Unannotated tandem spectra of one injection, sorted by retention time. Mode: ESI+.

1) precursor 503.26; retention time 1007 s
503.260=0.06,486.080=0.10,485.145=1.00,484.469=0.04,471.019=0.02,467.111=0.23,457.226=0.11,456.372=0.02,449.333=0.05,445.259=0.02,443.248=0.04,441.002=0.05,439.227=0.04,429.223=0.03,423.356=0.02,421.206=0.03,417.325=0.03,403.223=0.03,387.206=0.03,376.237=0.04,375.051=0.04,357.931=0.02,357.243=0.02

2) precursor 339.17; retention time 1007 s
325.193=0.21,324.179=1.00,323.127=0.05,322.174=0.02,321.109=0.32,309.155=0.09,307.231=0.03,303.159=0.06,297.009=0.03,296.170=0.04,295.077=0.02,293.115=0.03,279.151=0.03,246.967=0.03,237.190=0.03,235.176=0.02,219.203=0.02

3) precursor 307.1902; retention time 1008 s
290.029=0.04,289.103=1.00,288.302=0.03,279.096=0.05,275.165=0.02,271.082=0.14,265.160=0.04,263.101=0.05,261.023=0.17,251.096=0.02,249.055=0.02,247.064=0.05,245.233=0.04,243.244=0.05,229.192=0.03,169.128=0.02

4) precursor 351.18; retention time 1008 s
334.027=0.04,333.051=1.00,332.278=0.05,323.123=0.06,319.207=0.05,315.157=0.28,307.129=0.04,306.188=0.08,305.105=0.16,304.217=0.03,297.177=0.05,291.061=0.04,287.028=0.09,277.097=0.02,273.291=0.04,269.059=0.03,259.247=0.02

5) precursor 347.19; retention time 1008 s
330.098=0.02,329.027=1.00,328.187=0.06,319.179=0.04,311.148=0.17,305.074=0.03,303.110=0.05,302.135=0.03,301.203=0.18,287.131=0.06,285.039=0.05,283.086=0.07,273.092=0.03,269.007=0.04,259.130=0.04,245.136=0.02,243.261=0.02,231.109=0.02,201.106=0.02,177.168=0.02

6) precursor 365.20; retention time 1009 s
348.073=0.08,347.071=1.00,346.097=0.17,337.110=0.06,335.063=0.02,333.322=0.02,332.781=0.04,329.023=0.14,321.188=0.03,320.167=0.07,319.190=0.14,318.188=0.05,311.129=0.04,307.326=0.03,305.175=0.06,303.134=0.04,301.141=0.03,285.209=0.03,279.328=0.02,253.082=0.02,251.165=0.03,238.057=0.05,237.181=0.04,219.273=0.02,207.178=0.02

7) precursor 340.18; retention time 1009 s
340.182=1.00,326.148=0.04,325.172=0.32,324.193=0.77,323.185=0.09,322.127=0.09,310.123=0.02,309.161=0.05,296.137=0.03,295.175=0.06

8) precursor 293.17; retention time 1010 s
276.125=0.07,275.032=1.00,265.130=0.06,261.079=0.04,257.106=0.16,251.176=0.03,249.133=0.03,248.053=0.03,247.173=0.19,237.155=0.03,235.115=0.04,233.180=0.06,229.137=0.06,223.102=0.04,219.236=0.14,215.045=0.03,211.134=0.04,205.201=0.02,191.051=0.04,181.078=0.02,179.029=0.03,173.040=0.03,149.076=0.02

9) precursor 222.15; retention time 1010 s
207.149=0.03,206.219=0.04,205.111=0.07,203.992=1.00,203.143=0.05,195.050=0.04,194.120=0.13,190.175=0.06,180.895=0.06,179.860=0.11,179.019=0.05,178.089=0.09,177.149=0.05,176.136=0.13,166.028=0.04,163.088=0.05,161.946=0.05,161.165=0.03,157.943=0.03,152.077=0.03,148.046=0.25,146.847=0.02,138.926=0.03,134.092=0.06,127.073=0.02,102.102=0.03,88.057=0.05,73.023=0.03

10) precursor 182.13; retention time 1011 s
164.043=1.00,154.101=0.10,146.115=0.19,139.991=0.18,139.030=0.04,138.079=0.08,136.021=0.94,134.989=0.09,126.082=0.04,124.001=0.07,123.082=0.02,122.028=0.09,120.996=0.02,120.142=0.04,110.127=0.03,108.053=0.17,107.098=0.09,96.001=0.09,94.997=0.05

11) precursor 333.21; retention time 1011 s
316.237=0.02,315.141=1.00,305.168=0.05,303.166=0.03,301.308=0.06,297.279=0.16,291.215=0.03,288.987=0.02,287.163=0.12,283.222=0.03,277.312=0.03,275.117=0.03,273.222=0.08,269.117=0.06,259.059=0.03,255.137=0.02,251.210=0.03,249.238=0.02,245.188=0.04,235.242=0.03,205.181=0.02

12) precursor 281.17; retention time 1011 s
265.972=0.02,264.105=0.07,263.002=1.00,253.171=0.06,249.061=0.05,245.127=0.19,239.060=0.04,237.049=0.05,235.042=0.19,225.056=0.03,223.011=0.05,221.149=0.05,217.122=0.07,207.247=0.03,193.161=0.05,173.200=0.02,154.962=0.02,153.143=0.04

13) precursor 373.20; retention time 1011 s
356.226=0.05,355.122=1.00,354.142=0.15,345.170=0.03,337.254=0.12,331.171=0.03,329.183=0.05,328.062=0.08,327.143=0.19,326.314=0.06,319.181=0.03,315.153=0.02,313.216=0.05,312.156=0.02,311.346=0.04,309.164=0.05,299.184=0.05,284.998=0.02,269.326=0.02,267.175=0.03,257.118=0.02,245.041=0.03,231.151=0.02

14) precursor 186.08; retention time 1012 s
168.016=1.00,158.161=0.07,155.974=0.02,144.016=0.36,142.181=0.04,140.081=0.04,138.076=0.11,127.078=0.04,126.019=0.22,59.936=0.02

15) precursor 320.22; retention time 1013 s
303.119=0.14,302.179=1.00,292.053=0.04,285.047=0.05,284.137=0.20,276.241=0.04,275.251=0.07,274.200=0.13,261.235=0.04,260.132=0.15,243.268=0.33,242.220=0.02,231.200=0.41,229.154=0.03,225.209=0.06,215.177=0.06,204.180=0.03

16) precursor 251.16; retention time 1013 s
234.112=0.04,233.027=1.00,232.039=0.03,223.003=0.09,219.032=0.03,215.119=0.09,209.059=0.07,207.108=0.04,205.118=0.17,195.018=0.07,193.073=0.27,191.037=0.11,189.170=0.04,187.167=0.04,183.145=0.02,181.047=0.02,177.062=0.04,175.096=0.02,173.164=0.03,163.065=0.04,148.944=0.05

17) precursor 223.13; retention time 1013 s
208.121=0.03,205.964=0.08,204.938=1.00,204.093=0.03,195.040=0.20,190.997=0.06,187.105=0.11,181.014=0.23,180.097=0.05,177.983=0.06,177.139=0.36,174.111=0.03,167.147=0.07,164.987=0.08,163.049=0.32,159.005=0.08,151.141=0.04,149.119=0.11,147.148=0.03,139.055=0.52,135.103=0.05,127.064=0.14,124.935=0.02,123.047=0.04,121.025=0.02,108.996=0.23,107.036=0.05,84.988=0.11

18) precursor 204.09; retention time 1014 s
189.038=0.02,187.046=0.03,186.034=1.00,175.986=0.07,167.911=0.37,163.124=0.02,162.022=0.03,160.015=0.02,144.057=0.02,137.991=0.12,125.941=0.54

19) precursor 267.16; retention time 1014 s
250.054=0.03,249.108=1.00,238.839=0.04,231.150=0.11,225.132=0.05,223.243=0.04,221.089=0.11,213.161=0.03,210.928=0.03,207.085=0.07,205.174=0.02,203.238=0.05,195.102=0.03,192.983=0.06,189.228=0.03,179.139=0.03,161.110=0.02,159.115=0.03,138.990=0.03

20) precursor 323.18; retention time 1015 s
308.297=0.03,306.237=0.07,305.146=1.00,295.241=0.06,291.011=0.03,287.046=0.17,281.286=0.02,280.061=0.03,279.253=0.05,278.264=0.06,277.035=0.18,269.275=0.04,267.184=0.03,263.713=0.03,263.012=0.09,261.185=0.03,259.194=0.09,245.132=0.03,235.086=0.09,233.163=0.04,227.120=0.03,210.929=0.03,180.836=0.03

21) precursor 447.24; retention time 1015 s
430.187=0.04,429.107=1.00,428.188=0.15,418.917=0.03,415.171=0.02,411.136=0.25,402.208=0.10,401.199=0.11,393.223=0.04,388.381=0.02,387.122=0.11,385.344=0.03,383.133=0.11,382.185=0.02,375.066=0.03,369.156=0.02,365.300=0.04,361.160=0.02,359.305=0.04,320.978=0.02,319.908=0.04,319.169=0.08,306.834=0.04,305.303=0.03,301.149=0.04,283.077=0.02,173.162=0.03

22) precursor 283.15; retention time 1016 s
268.238=0.03,265.950=0.04,265.080=1.00,255.095=0.10,254.037=0.03,253.179=0.02,251.213=0.05,247.089=0.14,241.894=0.03,241.067=0.03,239.069=0.04,237.057=0.16,229.173=0.03,223.126=0.47,215.155=0.02,210.930=0.03,205.066=0.24,184.964=0.02,181.128=0.04,177.121=0.02,159.033=0.02,155.074=0.02,148.986=0.03,133.995=0.04,132.951=0.03,123.012=0.03

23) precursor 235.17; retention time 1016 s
218.147=0.03,216.997=1.00,207.001=0.08,205.052=0.02,202.860=0.02,199.162=0.03,192.934=0.04,192.212=0.02,191.060=0.03,188.967=0.09,179.058=0.20,177.137=0.03,175.051=0.18,162.860=0.02,161.049=0.05,108.975=0.02

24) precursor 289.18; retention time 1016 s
272.135=0.03,271.161=1.00,261.201=0.10,259.174=0.03,253.107=0.15,248.005=0.02,247.125=0.05,245.120=0.10,243.085=0.21,233.142=0.06,231.004=0.05,229.089=0.12,227.169=0.06,216.909=0.04,215.156=0.03,211.117=0.03,204.935=0.02,201.039=0.03,189.122=0.06,187.154=0.06,173.095=0.04,171.121=0.02,160.946=0.03,144.918=0.03,137.107=0.04

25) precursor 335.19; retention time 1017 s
318.134=0.04,317.125=1.00,307.027=0.09,305.236=0.03,303.069=0.03,299.049=0.19,291.179=0.07,290.279=0.02,289.077=0.14,277.119=0.02,275.129=0.06,271.182=0.06,269.153=0.02,257.137=0.04,233.109=0.05,229.173=0.02,217.197=0.02,215.141=0.02,208.231=0.02,205.107=0.03

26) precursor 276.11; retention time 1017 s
259.320=0.06,258.778=0.05,258.034=1.00,257.142=0.10,255.025=0.05,248.162=0.20,246.113=0.03,241.099=0.04,240.243=0.05,235.144=0.05,234.157=0.09,231.179=0.05,230.251=0.15,219.175=0.05,217.167=0.07,216.182=0.13,214.191=0.04,213.135=0.06,205.116=0.07,202.972=0.04,189.908=0.12,186.074=0.04,178.066=0.04,175.072=0.05,147.944=0.04,138.067=0.05,131.025=0.06,125.937=0.04

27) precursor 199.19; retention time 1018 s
184.118=0.05,182.115=0.06,180.999=1.00,171.058=0.10,163.148=0.03,157.045=0.17,155.036=0.03,153.119=0.07,143.102=0.03,139.078=0.06,136.073=0.03,121.926=0.02,121.096=0.04,115.153=0.02,111.936=0.03,107.927=0.03,107.082=0.04,99.891=0.02,97.997=0.05,97.060=0.03,96.088=0.03,94.984=0.04,93.009=0.02,84.973=0.02,84.052=0.03,83.085=0.05,80.886=0.02,68.883=0.03

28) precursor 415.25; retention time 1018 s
398.422=0.02,397.122=1.00,387.185=0.04,379.290=0.18,373.114=0.05,371.169=0.07,370.291=0.03,369.221=0.13,357.290=0.04,355.125=0.05,353.241=0.05,351.299=0.07,343.214=0.03,340.981=0.03,337.224=0.03,333.044=0.02,323.136=0.32,299.258=0.02,288.093=0.05,287.236=0.04,283.327=0.02,242.122=0.02

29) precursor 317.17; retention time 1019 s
300.228=0.04,299.147=1.00,289.171=0.07,285.032=0.05,281.089=0.14,275.166=0.04,274.077=0.03,273.182=0.06,271.094=0.21,263.244=0.02,261.071=0.04,259.104=0.06,257.068=0.12,255.313=0.05,253.175=0.10,243.186=0.03,239.115=0.03,237.105=0.02,233.047=0.03,213.225=0.02,211.265=0.03,189.165=0.03

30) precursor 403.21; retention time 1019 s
393.688=0.04,385.079=1.00,384.239=0.03,375.156=0.02,371.155=0.02,367.256=0.17,359.111=0.05,358.246=0.02,357.189=0.21,349.135=0.02,345.401=0.02,343.198=0.07,341.223=0.03,339.019=0.03,327.183=0.02,321.187=0.02,276.187=0.02,275.074=0.04

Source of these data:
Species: Spheciospongia vesparium
Acquired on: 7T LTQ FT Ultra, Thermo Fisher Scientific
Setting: near-shore hard bottom reef
Treatment: inhalant reef water
Material: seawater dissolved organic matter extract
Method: reverse phase LC, positive ESI, FT-ICR
Data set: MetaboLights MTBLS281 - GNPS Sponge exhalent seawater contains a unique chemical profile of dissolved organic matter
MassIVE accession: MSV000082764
